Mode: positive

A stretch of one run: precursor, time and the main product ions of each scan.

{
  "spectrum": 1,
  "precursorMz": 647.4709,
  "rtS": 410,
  "ions": [[85.1012,1],[87.0426,1],[89.0568,1],[133.0861,2],[175.0939,1],[177.1124,1],[221.1327,1],[233.7769,1],[283.2643,3],[284.2652,1],[643.4083,1],[643.9152,15],[644.4152,12],[644.5137,1],[644.9216,2],[645.4474,2],[645.9188,1],[647.4701,100]]
}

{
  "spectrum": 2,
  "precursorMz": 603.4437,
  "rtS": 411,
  "ions": [[85.0990,1],[87.0454,1],[89.0592,3],[133.0846,3],[134.0864,1],[162.1080,1],[177.1114,2],[178.1152,1],[221.1423,1],[283.2639,3],[599.3818,1],[599.8899,17],[600.3927,11],[600.4808,1],[600.8943,3],[601.3979,2],[601.4229,2],[603.4445,100]]
}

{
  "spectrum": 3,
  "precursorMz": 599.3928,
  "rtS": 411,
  "ions": [[85.1018,4],[87.0414,3],[89.0587,15],[113.1337,2],[117.0890,1],[124.0810,2],[129.0925,1],[133.0858,14],[147.1058,2],[173.0977,2],[177.1117,7],[183.2089,1],[221.1387,2],[271.2608,4],[283.2624,1],[289.1670,1],[294.1927,1],[309.2794,3],[315.2871,1],[323.2285,3],[581.4550,2],[583.3232,2],[588.8954,2],[596.3756,7],[596.9058,10],[597.4065,9],[597.8754,5],[599.3872,100]]
}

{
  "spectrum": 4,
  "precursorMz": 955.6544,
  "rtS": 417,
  "ions": [[133.0845,1],[951.6234,3],[951.7006,2],[952.6270,3],[952.7031,1],[953.5792,1],[953.6364,1],[955.6537,100]]
}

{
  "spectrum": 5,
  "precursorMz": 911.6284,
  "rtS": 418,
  "ions": [[133.0858,1],[307.2647,1],[907.5991,4],[907.6812,2],[908.5995,2],[908.6851,1],[909.6080,2],[911.6279,100]]
}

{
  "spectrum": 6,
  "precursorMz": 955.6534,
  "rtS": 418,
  "ions": [[951.6211,5],[952.6277,4],[953.6240,2],[955.6545,100]]
}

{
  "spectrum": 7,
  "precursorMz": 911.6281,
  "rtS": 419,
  "ions": [[907.5973,3],[907.6683,3],[908.6011,2],[908.6749,1],[909.6077,1],[911.6282,100]]
}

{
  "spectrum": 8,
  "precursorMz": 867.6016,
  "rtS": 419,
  "ions": [[863.5656,2],[863.6366,1],[864.5748,2],[864.6501,1],[865.5714,1],[867.6019,100]]
}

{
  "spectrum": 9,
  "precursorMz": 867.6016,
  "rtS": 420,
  "ions": [[863.5726,2],[863.6516,2],[864.5750,2],[864.6555,1],[865.5856,1],[865.6591,1],[867.6011,100]]
}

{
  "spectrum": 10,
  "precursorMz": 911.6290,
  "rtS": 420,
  "ions": [[89.0605,1],[907.5997,4],[907.6722,2],[908.6033,3],[908.6694,2],[909.6017,1],[911.6276,100]]
}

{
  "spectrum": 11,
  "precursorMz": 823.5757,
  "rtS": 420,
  "ions": [[133.0864,1],[819.5375,2],[819.6228,1],[820.5490,2],[821.5651,1],[823.5743,100]]
}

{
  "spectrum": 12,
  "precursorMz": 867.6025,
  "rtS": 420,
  "ions": [[863.5710,3],[863.6462,2],[864.5753,2],[864.6545,1],[865.5802,1],[867.6021,100]]
}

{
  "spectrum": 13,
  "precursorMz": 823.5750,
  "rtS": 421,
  "ions": [[89.0597,1],[819.5418,2],[819.6246,1],[820.5594,1],[820.6144,1],[821.5573,2],[823.5753,100]]
}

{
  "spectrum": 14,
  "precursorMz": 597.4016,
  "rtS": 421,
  "ions": [[85.1016,13],[89.0603,25],[90.0634,2],[95.0845,3],[133.0854,27],[145.0843,4],[177.1112,10],[215.1331,4],[221.1377,3],[227.2325,3],[239.1461,3],[265.1642,5],[265.2554,3],[271.2690,3],[283.2661,3],[301.2132,3],[308.2300,2],[309.2175,2],[309.2788,100],[310.2847,22],[311.2828,3],[330.2404,3],[347.2087,3],[371.2275,3],[415.2523,3],[594.3641,10],[594.8704,7],[595.3672,4]]
}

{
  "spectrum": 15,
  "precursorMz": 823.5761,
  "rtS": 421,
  "ions": [[819.5428,2],[819.6216,2],[820.5585,1],[820.6246,1],[821.5532,1],[823.5753,100]]
}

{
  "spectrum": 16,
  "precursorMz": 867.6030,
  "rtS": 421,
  "ions": [[863.5713,4],[863.6489,1],[864.5761,2],[864.6511,1],[865.5906,1],[867.6019,100]]
}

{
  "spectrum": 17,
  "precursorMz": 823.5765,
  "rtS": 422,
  "ions": [[819.5462,2],[819.6263,1],[820.5450,1],[820.6219,1],[821.5581,1],[823.5752,100]]
}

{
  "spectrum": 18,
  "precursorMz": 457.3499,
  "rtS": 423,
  "ions": [[85.1018,1],[87.0429,1],[89.0594,2],[95.0866,1],[99.1176,1],[133.0842,1],[177.1132,1],[188.0970,1],[437.3362,1],[439.3533,1],[455.3504,10],[457.3500,100]]
}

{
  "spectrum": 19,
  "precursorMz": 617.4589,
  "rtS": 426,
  "ions": [[87.0450,2],[89.0587,4],[133.0858,3],[227.9252,2],[243.9393,3],[245.9382,2],[247.9396,2],[269.9357,2],[274.9220,2],[283.2704,2],[287.9468,2],[309.2784,6],[309.9526,2],[331.9547,3],[333.9483,2],[351.9583,3],[393.9717,2],[413.9748,2],[415.9661,2],[455.9835,3],[475.9962,2],[477.9858,3],[540.0020,7],[558.0172,4],[613.8799,1],[614.3914,3],[615.4352,2],[617.4595,100]]
}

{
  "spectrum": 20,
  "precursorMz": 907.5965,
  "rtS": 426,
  "ions": [[85.1021,1],[89.0601,2],[127.1485,1],[131.0686,1],[131.1027,1],[133.0906,1],[177.1143,1],[181.1600,1],[183.2086,1],[215.1295,1],[243.1219,1],[265.1654,1],[271.2673,1],[285.2778,1],[301.2745,1],[309.2797,2],[310.2807,2],[456.2785,1],[506.8139,1],[625.3416,1],[845.6190,1],[846.5705,1],[846.6280,1],[903.5366,1],[903.6365,1],[904.6588,1],[905.5292,1],[907.5959,100]]
}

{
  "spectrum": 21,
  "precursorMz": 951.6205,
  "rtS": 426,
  "ions": [[87.0418,1],[87.0867,1],[89.0581,1],[133.0880,1],[177.1121,1],[239.1542,1],[309.2776,2],[310.2787,1],[669.3760,1],[947.6197,1],[947.6735,2],[948.5579,1],[948.6981,1],[949.6178,1],[951.6221,100]]
}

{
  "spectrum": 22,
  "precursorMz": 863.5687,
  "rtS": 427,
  "ions": [[85.1017,2],[89.0604,2],[99.1176,1],[107.0682,1],[117.0910,1],[127.1461,1],[131.1105,1],[133.0845,2],[169.1986,1],[177.1113,2],[221.1391,1],[227.2318,1],[271.2620,1],[285.2771,1],[309.2841,1],[310.2837,1],[411.2553,1],[581.3173,1],[653.3292,1],[801.5657,1],[801.6075,1],[802.6028,1],[859.6359,1],[860.0607,1],[860.4753,1],[860.6274,1],[861.6448,1],[863.5709,100]]
}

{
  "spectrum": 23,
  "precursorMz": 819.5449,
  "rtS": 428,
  "ions": [[85.0993,1],[89.0592,3],[111.1158,1],[133.0868,2],[169.1929,2],[183.2102,1],[184.0693,1],[189.1143,1],[213.2241,1],[223.1562,1],[227.2404,1],[271.2635,1],[283.1721,1],[301.2776,1],[309.2790,2],[310.2852,1],[329.2979,1],[373.3268,1],[537.2863,1],[757.5585,1],[801.5840,1],[815.5480,1],[815.6030,1],[816.5422,2],[816.6004,2],[817.5242,2],[817.5648,1],[819.5443,100]]
}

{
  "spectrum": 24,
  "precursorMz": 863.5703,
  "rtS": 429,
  "ions": [[89.0591,3],[113.1315,1],[131.0681,1],[133.0876,1],[135.1038,1],[177.1105,1],[197.2254,1],[199.1321,1],[215.1274,1],[257.2480,1],[271.2606,1],[285.2814,1],[305.1463,1],[309.2767,2],[310.2847,1],[315.2909,1],[581.3133,1],[801.5825,2],[802.6149,1],[842.5978,1],[859.5394,1],[859.5902,1],[860.4927,1],[860.5717,1],[860.6268,2],[861.5381,1],[861.6148,1],[863.5691,100]]
}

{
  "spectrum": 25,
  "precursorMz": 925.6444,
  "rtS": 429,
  "ions": [[89.0587,1],[133.0856,2],[303.1800,1],[309.2791,8],[310.2846,1],[863.5667,1],[921.5807,4],[921.6937,3],[922.0162,1],[922.5818,3],[922.6971,1],[923.5881,2],[925.6432,100]]
}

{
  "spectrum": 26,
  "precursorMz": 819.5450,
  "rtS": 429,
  "ions": [[85.1002,1],[89.0595,2],[113.1317,1],[127.1460,1],[131.1052,1],[133.0850,3],[141.1603,1],[147.1020,1],[177.1077,1],[178.1130,1],[183.2121,1],[184.0686,1],[189.1128,1],[213.2188,1],[221.1377,1],[258.2522,1],[305.1604,1],[307.2614,1],[309.2754,2],[310.2791,1],[537.2883,1],[757.5696,1],[758.5762,1],[815.5193,1],[816.5987,1],[817.5110,1],[817.5710,1],[819.5446,100]]
}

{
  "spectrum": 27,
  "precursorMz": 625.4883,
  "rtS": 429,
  "ions": [[85.1013,2],[89.0607,5],[99.1167,2],[133.0886,2],[177.1120,3],[204.9755,2],[212.9162,3],[243.9396,3],[245.9369,4],[246.9227,3],[247.9326,3],[271.2631,4],[287.9460,3],[315.2874,4],[329.9558,2],[331.9534,5],[393.9724,4],[455.9865,2],[475.9926,4],[477.9890,4],[540.0038,8],[558.0192,3],[622.0286,100],[623.0322,27]]
}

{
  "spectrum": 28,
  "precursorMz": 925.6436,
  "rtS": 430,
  "ions": [[89.0588,1],[133.0847,1],[309.2794,3],[310.2849,1],[921.5736,2],[921.6926,3],[922.0109,1],[922.5712,2],[922.6909,1],[923.5699,1],[923.6532,1],[923.7067,1],[925.6429,100]]
}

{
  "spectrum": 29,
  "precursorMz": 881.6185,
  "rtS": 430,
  "ions": [[133.0890,1],[177.1147,1],[189.1045,1],[309.2799,6],[310.2851,1],[506.8158,1],[877.5526,3],[877.6747,1],[878.5556,3],[878.6581,1],[879.5464,2],[879.5866,2],[881.6164,100]]
}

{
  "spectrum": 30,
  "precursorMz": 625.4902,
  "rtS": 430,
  "ions": [[89.0597,5],[133.0849,3],[177.1134,2],[227.2424,3],[245.9365,4],[246.9220,2],[247.9322,4],[248.9210,2],[267.9409,3],[271.2624,4],[287.9446,2],[315.2878,3],[331.9573,2],[351.9579,2],[393.9693,4],[455.9891,4],[475.9950,4],[477.9875,4],[540.0037,10],[558.0156,3],[622.0294,100],[623.0314,24],[625.4850,2]]
}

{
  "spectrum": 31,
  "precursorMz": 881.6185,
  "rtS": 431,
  "ions": [[133.0852,1],[177.1109,1],[215.1246,1],[309.2773,4],[310.2848,1],[819.5478,1],[877.5544,3],[877.6707,2],[878.5497,3],[878.6675,1],[879.5518,1],[879.5874,2],[881.6160,100]]
}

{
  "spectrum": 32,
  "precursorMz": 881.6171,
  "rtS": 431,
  "ions": [[133.0831,1],[177.1136,1],[309.2798,2],[877.5516,2],[877.6677,2],[878.5502,1],[878.6699,1],[879.5734,1],[881.6176,100]]
}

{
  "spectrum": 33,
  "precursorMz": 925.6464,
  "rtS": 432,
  "ions": [[259.1563,1],[309.2825,1],[310.2825,1],[921.5526,1],[921.6083,1],[921.6951,2],[922.0132,1],[922.5880,1],[922.6849,1],[923.6172,1],[925.6426,100]]
}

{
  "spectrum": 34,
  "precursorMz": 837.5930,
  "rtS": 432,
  "ions": [[89.0620,1],[133.0870,1],[203.1064,1],[309.2779,3],[833.5248,3],[833.6276,1],[834.0693,1],[834.5195,3],[834.6405,1],[835.5753,2],[837.5917,100]]
}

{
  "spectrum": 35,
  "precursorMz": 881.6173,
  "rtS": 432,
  "ions": [[309.2800,1],[877.5543,1],[877.6624,2],[878.5632,1],[878.6756,1],[879.5399,1],[879.5897,1],[881.6165,100]]
}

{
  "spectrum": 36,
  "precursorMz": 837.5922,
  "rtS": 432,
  "ions": [[133.0858,1],[309.2753,3],[833.5181,1],[833.6511,1],[834.5178,1],[834.6094,1],[835.5742,1],[837.5908,100]]
}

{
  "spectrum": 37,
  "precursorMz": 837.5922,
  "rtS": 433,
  "ions": [[133.0860,1],[309.2798,1],[833.5095,1],[833.6352,1],[834.0163,1],[834.5344,1],[834.6420,1],[835.5137,1],[835.5716,2],[837.5912,100]]
}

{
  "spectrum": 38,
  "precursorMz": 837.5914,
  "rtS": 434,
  "ions": [[215.1309,1],[309.2798,1],[833.4730,1],[833.5435,1],[833.6345,1],[834.5275,1],[834.6464,1],[835.5238,1],[835.5740,1],[837.5916,100]]
}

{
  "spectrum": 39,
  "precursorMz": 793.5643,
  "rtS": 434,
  "ions": [[215.1263,1],[309.2798,1],[789.5016,2],[789.6083,2],[790.0126,1],[790.4855,1],[790.5437,1],[791.5023,1],[791.5567,2],[793.5638,100]]
}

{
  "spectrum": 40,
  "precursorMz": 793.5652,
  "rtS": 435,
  "ions": [[283.2623,1],[309.2766,1],[789.4855,1],[789.6213,1],[790.0005,2],[790.4374,1],[790.4837,1],[791.4747,1],[791.5538,1],[793.5643,100]]
}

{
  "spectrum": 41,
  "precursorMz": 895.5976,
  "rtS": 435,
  "ions": [[133.0865,1],[153.0780,1],[177.1155,1],[185.1193,1],[215.1262,2],[241.1471,1],[283.2658,3],[284.2656,2],[285.2713,1],[309.2801,2],[397.1800,1],[419.2107,1],[559.3829,1],[639.3538,1],[639.5178,1],[837.5855,1],[838.5851,2],[856.6418,1],[891.0676,1],[891.5329,1],[891.6370,2],[892.0516,1],[892.5669,5],[892.6470,1],[893.0668,4],[893.5832,4],[894.0377,2],[895.6021,100]]
}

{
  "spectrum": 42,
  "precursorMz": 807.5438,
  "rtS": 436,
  "ions": [[133.0870,1],[184.0732,3],[283.2649,2],[284.2683,1],[309.2789,1],[803.5056,1],[803.5878,2],[804.5138,5],[804.6216,1],[805.0145,4],[805.5143,3],[806.0157,1],[807.5449,100]]
}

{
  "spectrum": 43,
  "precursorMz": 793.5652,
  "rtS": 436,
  "ions": [[89.0602,1],[133.0842,1],[309.2791,1],[789.4711,1],[789.5224,1],[789.6153,1],[790.0049,1],[790.4861,1],[790.5890,1],[790.9874,1],[791.4561,1],[791.5131,1],[791.5410,1],[793.5644,100]]
}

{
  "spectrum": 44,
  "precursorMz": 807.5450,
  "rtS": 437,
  "ions": [[133.0882,1],[184.0725,3],[283.2641,2],[284.2673,1],[551.3008,2],[803.5018,1],[803.5895,1],[804.5125,8],[805.0156,8],[805.1360,1],[805.5195,3],[806.0146,2],[807.5458,100]]
}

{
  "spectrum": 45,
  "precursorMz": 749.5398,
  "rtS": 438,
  "ions": [[89.0604,1],[133.0856,1],[215.1259,1],[221.1366,1],[276.1568,1],[283.2637,1],[309.2787,1],[745.6870,1],[745.9779,1],[746.4852,1],[746.6006,1],[747.4609,1],[747.5188,1],[749.5385,100]]
}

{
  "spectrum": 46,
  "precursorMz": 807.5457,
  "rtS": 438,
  "ions": [[89.0593,1],[121.1021,1],[184.0713,5],[197.1604,1],[215.1290,1],[277.2118,1],[283.2614,1],[284.2654,2],[307.2612,1],[309.2806,2],[310.2846,1],[323.2566,1],[551.3008,1],[731.5269,1],[749.5464,1],[786.5687,1],[803.4799,1],[803.5385,1],[803.6167,1],[804.0856,1],[804.5129,13],[805.0143,7],[805.5086,5],[805.9213,1],[806.0276,2],[807.5457,100]]
}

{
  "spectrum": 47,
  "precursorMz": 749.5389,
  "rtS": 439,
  "ions": [[133.0868,1],[177.1130,1],[215.1277,1],[309.2779,1],[310.2823,1],[745.9766,1],[746.4756,1],[747.5230,2],[749.5389,100]]
}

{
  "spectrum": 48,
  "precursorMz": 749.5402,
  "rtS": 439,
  "ions": [[89.0608,1],[133.0849,1],[133.0972,1],[215.1299,1],[265.1651,1],[309.2773,1],[745.5942,1],[745.9756,1],[746.6016,1],[747.4743,1],[747.5247,1],[749.5390,100]]
}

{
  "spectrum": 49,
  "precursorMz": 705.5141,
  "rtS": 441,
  "ions": [[89.0592,2],[133.0869,2],[177.1109,1],[188.1026,1],[215.1281,1],[307.2592,1],[309.2798,4],[310.2804,1],[311.2935,1],[312.2954,1],[701.4667,1],[701.9482,2],[702.4698,1],[703.4893,2],[705.5125,100]]
}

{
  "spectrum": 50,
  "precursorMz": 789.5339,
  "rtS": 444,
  "ions": [[133.0797,1],[177.1124,1],[215.1266,1],[285.2792,1],[309.2794,3],[310.2824,2],[311.2857,1],[507.2878,1],[603.5309,1],[727.5599,1],[785.5783,1],[786.5786,1],[787.5276,1],[789.5334,100]]
}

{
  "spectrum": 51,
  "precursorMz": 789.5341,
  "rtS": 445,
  "ions": [[133.0856,1],[215.1267,1],[309.2772,2],[310.2858,2],[311.2926,1],[507.2751,1],[603.5362,1],[769.5627,1],[785.5078,1],[785.5869,1],[785.9973,1],[786.5781,1],[787.4917,1],[789.5339,100]]
}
